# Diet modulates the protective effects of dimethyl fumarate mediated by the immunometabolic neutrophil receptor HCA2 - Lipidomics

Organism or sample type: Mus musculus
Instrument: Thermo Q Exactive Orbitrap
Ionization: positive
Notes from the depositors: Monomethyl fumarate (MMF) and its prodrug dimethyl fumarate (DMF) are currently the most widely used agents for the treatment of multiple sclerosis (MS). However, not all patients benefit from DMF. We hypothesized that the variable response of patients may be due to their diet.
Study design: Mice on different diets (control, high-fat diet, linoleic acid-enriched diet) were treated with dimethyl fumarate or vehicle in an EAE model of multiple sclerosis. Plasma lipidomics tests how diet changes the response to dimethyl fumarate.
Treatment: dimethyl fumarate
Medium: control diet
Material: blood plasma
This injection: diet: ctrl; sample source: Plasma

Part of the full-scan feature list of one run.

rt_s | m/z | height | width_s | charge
1337 | 941.8551 | 5.6e5 | 11 | -
1337 | 633.6175 | 5.4e5 | 14 | -
1337 | 958.9192 | 5.2e5 | 14 | 1
1337 | 999.8735 | 3.2e5 | 17 | -
1337 | 1357.2525 | 3.2e5 | 18 | -
1340 | 1306.2441 | 5.6e6 | 11 | -
1340 | 670.6509 | 5.5e6 | 11 | 1
1340 | 675.6062 | 2.9e6 | 11 | 1
1340 | 673.6519 | 1.1e6 | 17 | 1
1340 | 932.9036 | 9.9e5 | 14 | 1
1340 | 607.6036 | 8.7e5 | 11 | -
1340 | 996.9331 | 7.8e5 | 14 | 1
1340 | 880.8720 | 7.8e5 | 11 | 1
1340 | 1022.9773 | 7.0e5 | 17 | -
1340 | 888.8773 | 5.8e5 | 14 | 1
1340 | 885.8273 | 5.4e5 | 14 | -
1340 | 1348.1917 | 4.9e5 | 17 | 1
1340 | 937.8578 | 3.9e5 | 14 | 1
1340 | 635.6354 | 3.9e5 | 14 | -
1340 | 1092.9914 | 3.0e5 | 9 | -
1340 | 716.6313 | 2.9e5 | 14 | -
1340 | 1001.8883 | 2.5e5 | 14 | -
1340 | 823.5161 | 2.5e5 | 57 | -
1340 | 901.8077 | 2.4e5 | 27 | -
1340 | 920.7782 | 2.3e5 | 44 | 1
1340 | 946.8630 | 2.1e5 | 17 | -
1340 | 896.7711 | 2.0e5 | 58 | 1
1343 | 946.9207 | 3.9e6 | 16 | 1
1343 | 976.9288 | 1.3e6 | 11 | 1
1343 | 950.9143 | 1.0e6 | 13 | 1
1343 | 1338.2885 | 9.6e5 | 13 | -
1343 | 862.8611 | 6.9e5 | 17 | 1
1343 | 1002.9456 | 6.1e5 | 15 | 1
1343 | 1994.8481 | 5.3e5 | 22 | 1
1343 | 1028.9605 | 4.2e5 | 13 | 1
1343 | 1989.8949 | 3.5e5 | 14 | 1
1343 | 929.8883 | 2.9e5 | 22 | -
1343 | 867.8176 | 2.7e5 | 11 | -
1343 | 981.8854 | 2.5e5 | 10 | 1
1343 | 955.8684 | 2.0e5 | 10 | -
1346 | 925.8608 | 3.6e6 | 13 | 1
1346 | 647.6364 | 3.2e6 | 14 | 1
1346 | 972.9358 | 1.8e6 | 16 | 1
1346 | 951.8763 | 1.8e6 | 17 | 1
1346 | 1342.2407 | 1.1e6 | 10 | 1
1346 | 977.8911 | 8.6e5 | 16 | 1
1346 | 1212.9972 | 7.5e5 | 8 | 1
1346 | 903.8796 | 4.7e5 | 17 | 1
1346 | 836.8465 | 3.1e5 | 11 | 1
1346 | 1217.9519 | 2.5e5 | 8 | 1
1348 | 920.9058 | 5.0e6 | 11 | 1
1348 | 621.6214 | 4.6e6 | 10 | 1
1348 | 675.6678 | 5.8e5 | 10 | 1
1350 | 894.8913 | 3.0e6 | 9 | 1
1350 | 899.8459 | 2.3e6 | 9 | 1
1350 | 649.6518 | 9.8e5 | 12 | 1
1350 | 1068.9967 | 4.7e5 | 20 | 1
1351 | 990.9486 | 1.3e6 | 11 | 1
1351 | 1095.0127 | 1.0e6 | 10 | 1
1351 | 1016.9641 | 6.8e5 | 15 | 1
1351 | 1042.9803 | 6.5e5 | 11 | 1
1351 | 316.1895 | 4.4e5 | 60 | -
1351 | 995.9047 | 3.5e5 | 10 | 1
1351 | 960.9391 | 2.4e5 | 15 | 1
1353 | 965.9367 | 5.8e5 | 12 | 1
1353 | 1099.9683 | 2.9e5 | 8 | 1
1353 | 1021.9202 | 2.2e5 | 14 | 1
1355 | 934.9233 | 3.9e5 | 11 | 1
1355 | 969.8899 | 2.8e5 | 10 | 1
1356 | 939.8787 | 3.6e5 | 10 | 1
1356 | 1171.0451 | 2.3e5 | 10 | 1
1358 | 1331.2599 | 2.6e6 | 10 | 1
1358 | 1336.2135 | 6.8e5 | 10 | 1
1358 | 635.6382 | 3.3e5 | 10 | -
1358 | 913.8631 | 3.2e5 | 8 | 1
1358 | 908.9077 | 2.8e5 | 10 | 1
1358 | 1083.0161 | 1.9e5 | 13 | 1
1360 | 1056.9960 | 2.5e5 | 11 | 1
1360 | 1004.9648 | 2.3e5 | 13 | 1
1360 | 1121.0282 | 2.2e5 | 13 | 1
1361 | 979.9093 | 5.0e5 | 16 | 1
1361 | 1109.0292 | 2.8e5 | 9 | 1
1361 | 978.9484 | 2.7e5 | 13 | 1
1363 | 974.9546 | 7.3e5 | 16 | -
1363 | 1000.9692 | 2.6e5 | 14 | 1
1363 | 976.9632 | 2.0e5 | 16 | -
1364 | 675.6693 | 6.8e5 | 11 | 1
1364 | 1147.0441 | 2.0e5 | 13 | 1
1366 | 948.9385 | 1.5e6 | 10 | 1
1366 | 953.8937 | 1.2e6 | 10 | 1
1366 | 1044.9967 | 2.5e5 | 17 | 1
1367 | 649.6536 | 1.2e6 | 10 | 1
1367 | 922.9228 | 1.0e6 | 10 | 1
1367 | 927.8774 | 9.9e5 | 8 | 1
1367 | 1097.0283 | 9.5e5 | 10 | 1
1367 | 975.9581 | 5.2e5 | 16 | -
1367 | 1101.9838 | 3.0e5 | 10 | 1
1369 | 1071.0126 | 7.2e5 | 10 | 1
1369 | 1018.9813 | 2.7e5 | 11 | 1
1369 | 1075.9676 | 2.5e5 | 10 | 1
1369 | 677.6849 | 2.3e5 | 10 | 1
1371 | 1123.0444 | 8.9e5 | 8 | 1
1371 | 1127.9994 | 3.3e5 | 8 | 1
1373 | 992.9647 | 3.3e5 | 11 | 1
1376 | 1399.3228 | 3.3e5 | 9 | 1
1376 | 1111.0444 | 3.2e5 | 9 | 1
1378 | 1085.0288 | 2.6e5 | 10 | 1
1384 | 981.9244 | 2.9e5 | 11 | 1
1385 | 1125.0593 | 9.2e5 | 9 | 1
1385 | 1130.0145 | 3.5e5 | 9 | 1
1385 | 976.9697 | 3.4e5 | 11 | 1
1385 | 1073.0277 | 2.7e5 | 12 | 1
1387 | 1099.0435 | 7.9e5 | 11 | 1
1387 | 677.6853 | 3.2e5 | 8 | 1
1387 | 1103.9986 | 2.7e5 | 11 | 1
1389 | 955.9069 | 3.3e5 | 10 | 1
1389 | 950.9534 | 3.2e5 | 10 | 1
1389 | 1151.0738 | 2.1e5 | 11 | 1
1392 | 1020.9952 | 3.2e5 | 11 | 1
1404 | 1101.0586 | 2.6e5 | 11 | 1
1406 | 1127.0745 | 2.9e5 | 16 | 1
1406 | 1153.0899 | 2.6e5 | 10 | 1
1457 | 695.5755 | 2.5e6 | 6 | 1
1457 | 874.7875 | 2.3e6 | 6 | 1
1457 | 900.8031 | 1.4e6 | 6 | 1
1457 | 876.8018 | 1.4e6 | 6 | 1
1457 | 872.7727 | 1.2e6 | 6 | 1
1457 | 902.8189 | 1.2e6 | 6 | 1
1457 | 898.7888 | 1.1e6 | 6 | 1
1457 | 671.5754 | 7.6e5 | 6 | 1
1457 | 719.5755 | 6.1e5 | 6 | 1
1457 | 922.7884 | 5.5e5 | 6 | -
1457 | 879.7431 | 5.4e5 | 6 | 1
1457 | 829.7997 | 5.4e5 | 6 | 1
1457 | 666.6198 | 5.0e5 | 6 | -
1457 | 926.8203 | 4.2e5 | 6 | -
1457 | 881.7584 | 3.5e5 | 6 | 1
1457 | 877.7293 | 3.3e5 | 6 | 1
1457 | 1344.1619 | 3.3e5 | 9 | 1
1457 | 905.7595 | 3.2e5 | 6 | 1
1457 | 601.5199 | 3.1e5 | 6 | -
1457 | 577.5202 | 3.1e5 | 6 | -
1457 | 848.7722 | 2.9e5 | 6 | 1
1457 | 907.7765 | 2.9e5 | 79 | 1
1457 | 903.7454 | 2.9e5 | 6 | 1
1457 | 948.8053 | 2.9e5 | 6 | -
1457 | 575.5034 | 2.7e5 | 6 | -
1457 | 603.5351 | 2.3e5 | 6 | -
1499 | 369.3521 | 1.4e6 | 6 | 1
1499 | 690.6206 | 1.0e6 | 6 | 1
1499 | 874.7886 | 5.0e5 | 6 | 1
1499 | 714.6205 | 4.4e5 | 6 | 1
1499 | 872.7731 | 3.3e5 | 6 | 1
1499 | 898.7898 | 3.1e5 | 6 | 1
1499 | 900.8052 | 3.0e5 | 6 | 1
1523 | 1501.4207 | 4.0e5 | 12 | 1
1523 | 1506.3746 | 2.1e5 | 10 | 1
1527 | 671.5756 | 3.5e5 | 6 | -
1527 | 872.7728 | 2.2e5 | 6 | 1
1554 | 1529.4529 | 2.2e5 | 11 | 1
1555 | 1569.4838 | 2.0e5 | 11 | 1
1666 | 695.5748 | 4.3e5 | 6 | 1
1666 | 874.7872 | 2.2e5 | 6 | 1
1692 | 874.7872 | 2.3e5 | 6 | 1
1773 | 695.5744 | 3.1e5 | 5 | 1
1774 | 369.3514 | 3.2e5 | 6 | 1
1774 | 874.7865 | 2.2e5 | 4 | 1
1774 | 690.6189 | 2.1e5 | 6 | 1
1791 | 695.5740 | 6.0e5 | 5 | 1
1791 | 874.7860 | 4.1e5 | 5 | 1
1791 | 876.8011 | 2.9e5 | 5 | 1
1791 | 872.7707 | 2.7e5 | 8 | 1
1791 | 898.7870 | 2.6e5 | 5 | 1
1791 | 896.7687 | 2.5e5 | 9 | -
1791 | 900.8023 | 2.5e5 | 5 | 1
1792 | 369.3515 | 2.0e5 | 12 | -
1797 | 695.5746 | 4.2e5 | 6 | 1
1909 | 695.5737 | 3.9e5 | 6 | 1
1909 | 874.7858 | 2.5e5 | 6 | 1
1909 | 879.7403 | 1.9e5 | 6 | 1
1909 | 876.7997 | 1.9e5 | 6 | 1
1975 | 695.5737 | 2.4e5 | 6 | -
2147 | 520.5270 | 2.6e5 | 416 | -
2161 | 608.6157 | 2.9e5 | 396 | -
2161 | 636.6471 | 2.3e5 | 388 | -
2162 | 580.5844 | 3.6e5 | 417 | -
2165 | 549.5429 | 2.3e5 | 820 | -
2173 | 552.5532 | 5.0e5 | 420 | 1
2173 | 524.5220 | 4.5e5 | 443 | -
2181 | 464.4643 | 5.5e5 | 421 | -
2181 | 492.4956 | 5.0e5 | 419 | 1
2187 | 465.4672 | 2.0e5 | 419 | -
2195 | 577.5740 | 1.9e5 | 820 | -
2200 | 495.9039 | 2.2e5 | 10 | -
2200 | 509.9199 | 2.1e5 | 16 | -
2203 | 920.8394 | 1.0e6 | 9 | 1
2203 | 852.8519 | 9.6e5 | 9 | 1
2203 | 716.8772 | 9.5e5 | 9 | 1
2203 | 988.8269 | 9.1e5 | 9 | 1
2203 | 634.8744 | 9.1e5 | 9 | 1
2203 | 702.8617 | 8.8e5 | 9 | 1
2203 | 566.8870 | 8.6e5 | 9 | 1
2203 | 784.8643 | 8.5e5 | 9 | 1
2203 | 256.2989 | 8.4e5 | 9 | 1
2203 | 770.8487 | 8.1e5 | 9 | 1
2203 | 1056.8139 | 8.1e5 | 9 | 1
2203 | 906.8235 | 7.6e5 | 9 | 1
2203 | 648.8900 | 7.6e5 | 9 | 1
2203 | 580.9026 | 7.3e5 | 9 | 1
2203 | 838.8362 | 7.0e5 | 9 | 1
2203 | 498.8996 | 6.7e5 | 9 | 1
2203 | 430.9124 | 6.7e5 | 9 | 1
2203 | 1124.8011 | 6.6e5 | 9 | 1
2203 | 974.8110 | 6.5e5 | 9 | 1
2203 | 444.9280 | 6.1e5 | 9 | 1
2203 | 512.9153 | 5.6e5 | 9 | 1
2203 | 1192.7888 | 5.6e5 | 9 | 1
2203 | 1042.7981 | 5.4e5 | 9 | 1
2203 | 866.8681 | 5.1e5 | 9 | 1
2203 | 934.8557 | 4.9e5 | 9 | 1
2203 | 1070.8303 | 4.7e5 | 9 | 1
2203 | 1002.8429 | 4.6e5 | 9 | 1
2203 | 1110.7856 | 4.4e5 | 9 | 1
2203 | 1260.7761 | 4.2e5 | 9 | 1
2203 | 1138.8190 | 3.7e5 | 9 | 1
2203 | 1328.7632 | 3.5e5 | 9 | 1
2203 | 730.8928 | 3.2e5 | 9 | -
2203 | 798.8804 | 3.2e5 | 9 | -
2203 | 1206.8065 | 3.1e5 | 9 | -
2203 | 1178.7719 | 2.9e5 | 9 | -
2203 | 662.9056 | 2.7e5 | 9 | -
2203 | 1274.7920 | 2.7e5 | 8 | -
2203 | 1246.7585 | 2.6e5 | 9 | 1
2203 | 886.8458 | 2.6e5 | 10 | -
2203 | 594.9184 | 2.5e5 | 10 | -
2203 | 1022.8197 | 2.5e5 | 8 | -
2203 | 510.5058 | 2.3e5 | 22 | 1
2203 | 1396.7504 | 2.2e5 | 12 | -
2203 | 954.8333 | 2.1e5 | 9 | -
2203 | 1342.7812 | 2.0e5 | 12 | -
2203 | 458.9437 | 2.0e5 | 9 | -
2203 | 1049.8041 | 2.0e5 | 8 | -
2203 | 526.9310 | 1.9e5 | 10 | -
2203 | 1090.8084 | 1.9e5 | 10 | -
2206 | 411.0936 | 2.6e5 | 12 | -
